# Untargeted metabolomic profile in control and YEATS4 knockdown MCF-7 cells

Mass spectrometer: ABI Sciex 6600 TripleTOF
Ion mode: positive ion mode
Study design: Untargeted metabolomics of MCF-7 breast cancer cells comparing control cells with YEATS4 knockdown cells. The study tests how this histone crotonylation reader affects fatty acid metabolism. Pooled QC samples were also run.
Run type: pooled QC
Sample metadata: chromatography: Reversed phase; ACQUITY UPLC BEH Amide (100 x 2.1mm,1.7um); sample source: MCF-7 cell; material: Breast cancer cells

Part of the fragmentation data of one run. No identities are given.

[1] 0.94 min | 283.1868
|mz|I(rel)|
|:-:|:-:|
|45.034|0.893|
|55.055|0.201|
|57.071|0.490|
|58.936|0.132|
|69.071|0.132|
|81.069|0.132|
|89.062|1.000|
|95.089|0.132|
|114.970|0.132|
|117.024|0.132|
|125.074|0.132|
|133.092|0.201|
|149.024|0.598|
|279.109|0.201|

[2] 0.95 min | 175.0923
|mz|I(rel)|
|:-:|:-:|
|42.924|0.078|
|44.052|0.183|
|45.990|0.078|
|77.050|0.091|
|103.058|0.183|
|117.060|0.091|
|118.072|0.091|
|130.072|0.457|
|132.048|1.000|
|146.069|0.091|
|147.056|0.183|
|156.069|0.091|
|157.089|0.091|
|158.064|0.091|

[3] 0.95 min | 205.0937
|mz|I(rel)|
|:-:|:-:|
|52.000|0.500|
|56.052|0.500|
|59.049|0.500|
|65.041|0.500|
|84.079|0.500|
|87.047|1.000|
|104.046|0.500|
|117.085|0.500|
|118.064|0.500|
|130.067|1.000|
|132.056|0.500|
|133.059|0.500|
|158.066|0.500|
|160.049|0.500|

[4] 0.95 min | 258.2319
|mz|I(rel)|
|:-:|:-:|
|45.034|0.250|
|67.002|0.250|
|70.067|1.000|
|86.099|0.250|
|89.059|0.750|
|90.067|0.250|
|113.064|0.250|
|118.064|0.250|
|130.069|0.500|
|144.090|0.500|
|171.014|0.214|
|190.239|0.250|
|196.897|0.250|
|245.948|0.250|

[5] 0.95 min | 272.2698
|mz|I(rel)|
|:-:|:-:|
|56.050|1.000|
|57.067|0.333|
|69.071|0.333|
|75.028|1.000|
|79.055|0.333|
|81.072|0.667|
|83.086|0.333|
|87.043|0.333|
|91.061|0.333|
|93.076|0.333|
|104.079|0.333|
|111.122|0.333|
|236.247|0.667|
|254.258|0.667|

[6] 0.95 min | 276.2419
|mz|I(rel)|
|:-:|:-:|
|57.073|0.500|
|58.068|0.250|
|67.032|0.250|
|69.073|0.250|
|84.085|0.750|
|86.094|0.250|
|87.103|0.250|
|88.075|0.250|
|91.049|0.250|
|105.065|0.250|
|106.090|0.250|
|117.076|1.000|
|159.119|0.250|
|258.231|0.750|

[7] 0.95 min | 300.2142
|mz|I(rel)|
|:-:|:-:|
|41.041|0.041|
|45.034|0.624|
|55.056|0.055|
|56.049|0.068|
|60.047|0.041|
|67.054|0.041|
|69.071|0.096|
|89.063|1.000|
|95.090|0.055|
|97.106|0.055|
|133.092|0.214|
|252.283|0.136|
|264.282|0.068|
|282.285|0.302|

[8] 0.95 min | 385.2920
|mz|I(rel)|
|:-:|:-:|
|56.048|0.667|
|79.060|0.333|
|81.072|0.333|
|89.062|0.667|
|93.073|0.667|
|95.085|0.333|
|97.067|0.333|
|105.074|0.333|
|133.096|0.333|
|145.102|0.333|
|173.810|0.333|
|190.018|0.333|
|252.281|1.000|
|282.292|0.667|

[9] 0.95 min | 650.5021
|mz|I(rel)|
|:-:|:-:|
|95.085|0.045|
|122.860|0.045|
|129.074|0.045|
|145.092|0.045|
|164.877|0.045|
|184.081|1.000|
|192.808|0.045|
|247.239|0.045|
|310.832|0.045|
|337.039|0.045|
|360.871|0.045|
|381.292|0.039|
|382.303|0.039|
|540.986|0.045|

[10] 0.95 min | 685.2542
|mz|I(rel)|
|:-:|:-:|
|73.049|0.160|
|88.017|0.160|
|147.064|0.321|
|177.062|0.160|
|184.089|0.321|
|184.846|0.160|
|221.100|0.321|
|222.094|0.160|
|295.114|0.481|
|341.045|0.321|
|355.085|0.321|
|429.101|0.802|
|430.108|1.000|
|650.496|0.641|

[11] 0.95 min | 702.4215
|mz|I(rel)|
|:-:|:-:|
|86.100|0.025|
|121.915|0.025|
|184.079|1.000|
|185.083|0.038|
|561.515|0.174|

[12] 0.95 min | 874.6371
|mz|I(rel)|
|:-:|:-:|
|54.930|0.093|
|119.082|0.093|
|163.907|0.093|
|184.075|0.747|
|199.036|0.093|
|207.022|0.093|
|231.754|0.187|
|262.219|0.187|
|561.522|0.280|
|702.542|1.000|
|733.545|0.187|
|819.642|0.280|
|856.607|0.187|
|874.626|0.924|

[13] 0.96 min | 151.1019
|mz|I(rel)|
|:-:|:-:|
|43.020|0.027|
|44.901|0.027|
|45.034|1.000|
|78.044|0.027|
|91.053|0.027|
|105.075|0.027|
|109.074|0.027|
|110.036|0.027|

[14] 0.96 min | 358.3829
|mz|I(rel)|
|:-:|:-:|
|70.066|0.047|
|87.047|0.292|
|88.080|0.047|
|89.063|0.070|
|106.089|0.116|
|131.074|0.116|
|133.091|0.047|
|158.198|0.047|
|175.105|0.093|
|195.127|0.070|
|219.134|0.047|
|340.373|0.093|
|341.110|0.047|
|358.387|1.000|

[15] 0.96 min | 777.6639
|mz|I(rel)|
|:-:|:-:|
|184.081|1.000|
|185.089|0.067|
|186.083|0.067|
|228.082|0.067|
|326.300|0.067|
|358.389|0.067|
|504.372|0.067|
|594.505|0.067|
|623.518|0.067|
|635.524|0.100|
|636.538|0.321|
|637.545|0.067|
|718.477|0.067|
|759.616|0.067|

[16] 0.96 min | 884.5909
|mz|I(rel)|
|:-:|:-:|
|176.096|0.140|
|184.077|1.000|
|262.066|0.280|
|385.273|0.280|
|411.862|0.280|
|489.865|0.280|
|501.394|0.280|
|636.541|0.280|
|758.614|0.280|
|777.589|0.420|
|786.621|0.420|
|825.562|0.280|
|829.560|0.280|
|867.577|0.280|

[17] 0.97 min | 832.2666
|mz|I(rel)|
|:-:|:-:|
|184.079|1.000|
|221.096|0.026|
|355.085|0.038|

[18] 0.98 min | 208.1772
|mz|I(rel)|
|:-:|:-:|
|41.038|0.032|
|43.055|0.021|
|45.034|0.032|
|57.071|0.042|
|59.050|0.068|
|69.069|0.042|
|91.056|0.232|
|106.066|0.032|
|117.074|0.032|
|120.086|0.053|
|178.129|0.098|
|192.143|0.130|
|193.150|0.365|
|208.174|1.000|

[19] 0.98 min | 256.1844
|mz|I(rel)|
|:-:|:-:|
|45.034|1.000|
|89.060|0.943|
|133.090|0.168|

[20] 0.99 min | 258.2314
|mz|I(rel)|
|:-:|:-:|
|45.034|0.141|
|61.030|0.141|
|70.065|1.000|
|81.069|0.071|
|89.062|0.236|
|91.062|0.071|
|105.069|0.071|
|107.087|0.071|
|112.052|0.071|
|115.059|0.071|
|117.072|0.071|
|119.090|0.071|
|144.085|0.498|
|258.235|0.108|

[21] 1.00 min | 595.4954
|mz|I(rel)|
|:-:|:-:|
|55.056|0.152|
|81.075|0.152|
|93.073|0.232|
|95.086|0.304|
|97.103|0.232|
|117.068|0.152|
|123.118|0.152|
|147.127|0.152|
|184.077|0.384|
|219.215|0.152|
|237.233|0.152|
|311.269|0.819|
|365.287|0.232|
|595.493|1.000|

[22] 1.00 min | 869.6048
|mz|I(rel)|
|:-:|:-:|
|150.836|0.063|
|152.133|0.063|
|156.872|0.063|
|160.119|0.063|
|162.135|0.063|
|168.156|0.063|
|170.093|0.063|
|184.075|0.644|
|595.510|0.121|
|655.944|0.121|
|814.580|0.121|
|823.617|0.121|
|851.628|0.121|
|869.616|1.000|

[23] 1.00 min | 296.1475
|mz|I(rel)|
|:-:|:-:|
|56.005|0.167|
|59.052|0.220|
|73.944|0.110|
|87.045|0.220|
|89.060|0.110|
|101.060|0.220|
|115.044|0.058|
|115.852|0.058|
|121.117|0.058|
|133.040|0.058|
|135.923|0.058|
|149.027|1.000|
|150.081|0.843|
|248.195|0.110|

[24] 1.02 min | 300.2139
|mz|I(rel)|
|:-:|:-:|
|45.034|0.647|
|87.044|0.022|
|89.062|1.000|
|133.090|0.231|
|177.116|0.023|
|252.276|0.023|
|264.275|0.023|
|282.287|0.044|

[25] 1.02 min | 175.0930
|mz|I(rel)|
|:-:|:-:|
|44.050|0.214|
|53.041|0.044|
|77.042|0.066|
|81.891|0.022|
|103.058|0.066|
|104.053|0.088|
|118.070|0.044|
|128.054|0.066|
|130.069|0.557|
|132.049|1.000|
|147.061|0.044|
|157.083|0.120|
|158.066|0.066|
|175.092|0.044|

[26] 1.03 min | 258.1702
|mz|I(rel)|
|:-:|:-:|
|45.035|0.128|
|61.919|0.064|
|70.068|1.000|
|71.008|0.064|
|81.068|0.128|
|84.084|0.064|
|91.060|0.064|
|94.915|0.064|
|104.111|0.064|
|105.074|0.064|
|130.067|0.192|
|132.045|0.128|
|144.085|0.319|
|223.140|0.128|

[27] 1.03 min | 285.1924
|mz|I(rel)|
|:-:|:-:|
|45.035|0.500|
|71.085|0.500|
|86.001|0.500|
|95.082|0.500|
|97.010|0.500|
|109.926|0.500|
|124.090|0.500|
|133.168|0.500|
|138.865|0.500|
|210.200|1.000|
|214.104|1.000|
|240.186|1.000|
|242.097|1.000|
|268.192|1.000|

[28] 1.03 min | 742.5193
|mz|I(rel)|
|:-:|:-:|
|184.081|0.392|
|306.292|0.023|
|599.525|0.027|
|600.534|0.046|
|601.544|1.000|
|683.415|0.022|

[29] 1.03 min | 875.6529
|mz|I(rel)|
|:-:|:-:|
|148.996|0.054|
|184.081|0.357|
|286.320|0.109|
|305.152|0.109|
|599.543|0.109|
|601.540|1.000|
|734.550|0.109|
|742.559|0.302|
|816.546|0.109|
|820.595|0.163|
|827.623|0.163|
|847.654|0.109|
|857.639|0.163|
|858.619|0.109|

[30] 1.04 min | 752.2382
|mz|I(rel)|
|:-:|:-:|
|86.097|0.035|
|184.079|1.000|
|325.283|0.027|
|569.465|0.035|
|611.522|0.348|
|693.467|0.142|

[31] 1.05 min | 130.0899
|mz|I(rel)|
|:-:|:-:|
|70.066|1.000|
|77.040|0.035|
|103.055|0.037|

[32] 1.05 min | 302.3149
|mz|I(rel)|
|:-:|:-:|
|45.034|0.292|
|57.069|0.146|
|70.065|0.667|
|71.088|0.146|
|88.078|0.365|
|89.062|0.365|
|90.063|0.146|
|91.062|0.146|
|102.093|0.146|
|106.089|0.365|
|130.069|0.146|
|133.091|0.146|
|284.309|0.292|
|302.313|1.000|

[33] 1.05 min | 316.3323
|mz|I(rel)|
|:-:|:-:|
|43.056|0.035|
|44.049|0.035|
|46.057|0.035|
|57.070|0.035|
|68.084|0.035|
|69.060|0.035|
|70.068|0.069|
|71.092|0.035|
|81.069|0.035|
|88.079|0.139|
|106.092|0.069|
|298.317|0.198|
|302.316|0.069|
|316.332|1.000|

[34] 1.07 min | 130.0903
|mz|I(rel)|
|:-:|:-:|
|70.067|1.000|
|77.040|0.020|
|103.057|0.027|

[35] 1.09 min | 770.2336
|mz|I(rel)|
|:-:|:-:|
|184.079|1.000|
|628.565|0.029|
|629.577|0.079|
|711.459|0.046|

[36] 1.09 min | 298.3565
|mz|I(rel)|
|:-:|:-:|
|61.010|0.045|
|67.055|0.045|
|71.086|0.091|
|72.951|0.045|
|74.104|0.091|
|89.053|0.045|
|90.089|0.045|
|91.859|0.045|
|97.033|0.091|
|133.088|0.091|
|136.064|0.369|
|280.291|0.091|
|288.305|0.181|
|298.356|1.000|

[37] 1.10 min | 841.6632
|mz|I(rel)|
|:-:|:-:|
|141.857|0.073|
|184.081|0.552|
|185.082|0.073|
|186.085|0.036|
|195.236|0.036|
|198.886|0.036|
|200.238|0.036|
|252.817|0.073|
|658.554|0.073|
|700.570|0.109|
|761.610|0.145|
|782.544|0.109|
|823.590|0.073|
|841.652|1.000|

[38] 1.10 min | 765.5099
|mz|I(rel)|
|:-:|:-:|
|184.079|0.036|
|339.301|0.029|
|340.309|0.027|
|623.530|0.070|
|624.534|1.000|

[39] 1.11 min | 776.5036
|mz|I(rel)|
|:-:|:-:|
|86.100|0.022|
|184.079|1.000|
|185.087|0.138|
|186.085|0.073|
|593.485|0.028|
|623.537|0.022|
|624.534|0.272|
|635.536|0.186|
|717.469|0.047|
|758.584|0.063|
|765.575|0.022|

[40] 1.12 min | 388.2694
|mz|I(rel)|
|:-:|:-:|
|45.034|0.346|
|57.072|0.029|
|71.086|0.099|
|83.049|0.023|
|87.046|0.033|
|89.061|1.000|
|101.060|0.085|
|111.047|0.085|
|129.058|0.353|
|133.090|0.439|
|147.076|0.023|
|177.118|0.096|
|371.250|0.023|

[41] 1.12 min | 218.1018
|mz|I(rel)|
|:-:|:-:|
|70.067|0.028|
|88.080|0.028|
|91.060|0.028|
|118.072|0.069|
|130.040|0.028|
|136.064|0.028|
|144.083|0.028|
|145.082|1.000|
|147.056|0.041|
|157.080|0.041|
|173.081|0.028|

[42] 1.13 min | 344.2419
|mz|I(rel)|
|:-:|:-:|
|45.034|0.497|
|87.046|0.037|
|89.061|1.000|
|98.985|0.042|
|133.092|0.404|
|177.122|0.044|

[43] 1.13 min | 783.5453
|mz|I(rel)|
|:-:|:-:|
|184.079|1.000|
|185.082|0.134|

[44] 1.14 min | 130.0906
|mz|I(rel)|
|:-:|:-:|
|70.067|1.000|

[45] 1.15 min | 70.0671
|mz|I(rel)|
|:-:|:-:|
|41.040|0.058|
|42.035|0.058|
|43.055|0.058|
|44.050|0.029|
|45.996|0.029|
|46.574|0.058|
|47.345|0.029|
|47.448|0.029|
|47.676|0.029|
|48.781|0.029|
|49.512|0.029|
|63.945|0.058|
|68.054|0.058|
|70.068|1.000|

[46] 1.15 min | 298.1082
|mz|I(rel)|
|:-:|:-:|
|61.011|0.058|
|75.029|0.040|
|136.064|1.000|

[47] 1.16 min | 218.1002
|mz|I(rel)|
|:-:|:-:|
|118.069|0.052|
|145.079|1.000|
|147.062|0.039|

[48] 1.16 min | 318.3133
|mz|I(rel)|
|:-:|:-:|
|57.072|0.053|
|70.071|0.035|
|74.063|0.035|
|88.078|0.200|
|102.094|0.089|
|145.079|0.035|
|147.081|0.035|
|148.085|0.035|
|150.119|0.053|
|230.254|0.035|
|256.272|1.000|
|257.173|0.035|
|300.301|0.128|
|318.313|0.850|

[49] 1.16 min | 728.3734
|mz|I(rel)|
|:-:|:-:|
|86.100|0.038|
|184.077|1.000|
|587.522|0.067|
|669.475|0.050|

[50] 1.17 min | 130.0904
|mz|I(rel)|
|:-:|:-:|
|70.067|1.000|

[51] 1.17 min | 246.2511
|mz|I(rel)|
|:-:|:-:|
|43.055|0.070|
|44.050|0.070|
|57.069|0.094|
|58.996|0.117|
|69.071|0.070|
|70.068|1.000|
|79.055|0.070|
|83.086|0.070|
|86.990|0.070|
|88.078|0.299|
|106.093|0.094|
|142.165|0.094|
|228.237|0.221|
|246.252|0.487|

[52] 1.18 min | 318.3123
|mz|I(rel)|
|:-:|:-:|
|46.964|0.038|
|57.072|0.038|
|70.069|0.038|
|71.090|0.038|
|88.077|0.096|
|102.093|0.096|
|132.113|0.038|
|187.118|0.038|
|256.274|0.964|
|282.269|0.038|
|300.296|0.096|
|318.315|1.000|

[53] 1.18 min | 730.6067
|mz|I(rel)|
|:-:|:-:|
|184.079|1.000|

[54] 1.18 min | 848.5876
|mz|I(rel)|
|:-:|:-:|
|184.081|0.474|
|730.568|1.000|

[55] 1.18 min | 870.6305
|mz|I(rel)|
|:-:|:-:|
|173.966|0.049|
|184.079|0.488|
|192.963|0.049|
|197.039|0.049|
|201.229|0.049|
|212.948|0.049|
|216.850|0.049|
|554.319|0.099|
|566.478|0.099|
|758.603|0.099|
|772.645|0.099|
|848.642|0.099|
|852.581|0.099|
|870.637|1.000|

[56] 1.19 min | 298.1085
|mz|I(rel)|
|:-:|:-:|
|61.013|0.057|
|75.028|0.026|
|136.067|1.000|

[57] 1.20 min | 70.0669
|mz|I(rel)|
|:-:|:-:|
|41.041|0.078|
|42.035|0.026|
|43.054|0.052|
|43.999|0.052|
|45.034|0.026|
|46.951|0.026|
|49.004|0.026|
|49.607|0.026|
|50.059|0.026|
|50.999|0.026|
|53.014|0.103|
|66.054|0.052|
|68.051|0.129|
|70.069|1.000|

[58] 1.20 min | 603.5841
|mz|I(rel)|
|:-:|:-:|
|67.058|0.206|
|69.071|0.343|
|81.069|0.480|
|83.086|0.343|
|95.088|0.657|
|97.105|0.373|
|109.102|0.343|
|111.118|0.343|
|121.103|0.206|
|123.122|0.206|
|137.136|0.206|
|149.137|0.206|
|247.255|0.274|
|265.263|1.000|

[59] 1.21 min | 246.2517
|mz|I(rel)|
|:-:|:-:|
|44.050|0.147|
|57.072|0.221|
|69.071|0.147|
|70.065|0.147|
|71.090|0.147|
|72.081|0.147|
|85.104|0.147|
|88.078|0.368|
|102.093|0.221|
|106.089|0.221|
|159.091|0.147|
|228.237|0.221|
|238.141|0.147|
|246.248|1.000|

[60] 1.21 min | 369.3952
|mz|I(rel)|
|:-:|:-:|
|111.047|0.064|
|111.964|0.064|
|130.023|0.064|
|161.032|0.064|
|163.839|0.064|
|169.004|0.064|
|171.027|0.064|
|172.128|0.064|
|199.995|0.128|
|226.140|0.128|
|322.029|0.128|
|324.334|1.000|
|335.836|0.128|
|369.395|0.192|
